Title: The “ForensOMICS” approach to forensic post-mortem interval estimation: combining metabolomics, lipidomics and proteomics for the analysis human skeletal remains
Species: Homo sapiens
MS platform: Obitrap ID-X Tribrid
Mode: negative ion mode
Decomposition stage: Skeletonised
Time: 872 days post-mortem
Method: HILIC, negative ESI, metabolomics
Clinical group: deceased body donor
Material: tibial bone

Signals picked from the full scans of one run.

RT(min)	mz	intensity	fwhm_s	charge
7.26	867.5863	7.1e4	9	-
7.26	698.4584	6.7e4	4	-
7.26	580.4506	6.4e4	10	-
7.26	752.5659	4.7e4	6	-
7.27	799.5546	6.6e4	6	-
7.28	631.5245	2.4e5	6	1
7.28	963.6224	1.3e5	9	1
7.28	1188.7983	4.7e4	4	1
7.28	656.4615	4.7e4	5	-
7.29	823.6060	2.7e5	6	1
7.29	914.7453	2.0e5	4	1
7.29	773.5399	1.4e5	5	-
7.29	1048.9812	1.1e5	3	1
7.29	768.5964	8.0e4	6	-
7.29	870.7192	7.3e4	5	1
7.29	692.5104	5.7e4	7	-
7.29	862.6049	5.5e4	5	-
7.29	933.5661	5.1e4	7	1
7.29	734.4783	4.6e4	5	-
7.30	901.6214	6.6e4	5	1
7.30	591.5334	4.9e4	13	-
7.31	552.4972	2.2e5	6	1
7.31	556.4925	2.1e5	5	1
7.31	902.7453	1.8e5	6	1
7.31	467.4451	1.8e5	7	1
7.31	638.4535	1.5e5	6	1
7.31	637.5142	1.2e5	6	1
7.31	1019.6093	1.1e5	6	1
7.31	947.6112	7.4e4	7	1
7.31	1017.9760	6.4e4	7	-
7.31	1172.7180	5.7e4	4	-
7.31	850.6249	5.5e4	9	1
7.31	790.5584	1.9e5	6	1
7.31	665.4731	7.1e4	6	-
7.31	546.4639	6.9e4	5	-
7.31	642.5289	6.7e4	8	-
7.31	762.4564	6.2e4	7	1
7.32	849.5737	1.4e5	5	1
7.32	769.5983	5.7e4	7	-
7.33	868.5740	1.8e5	5	1
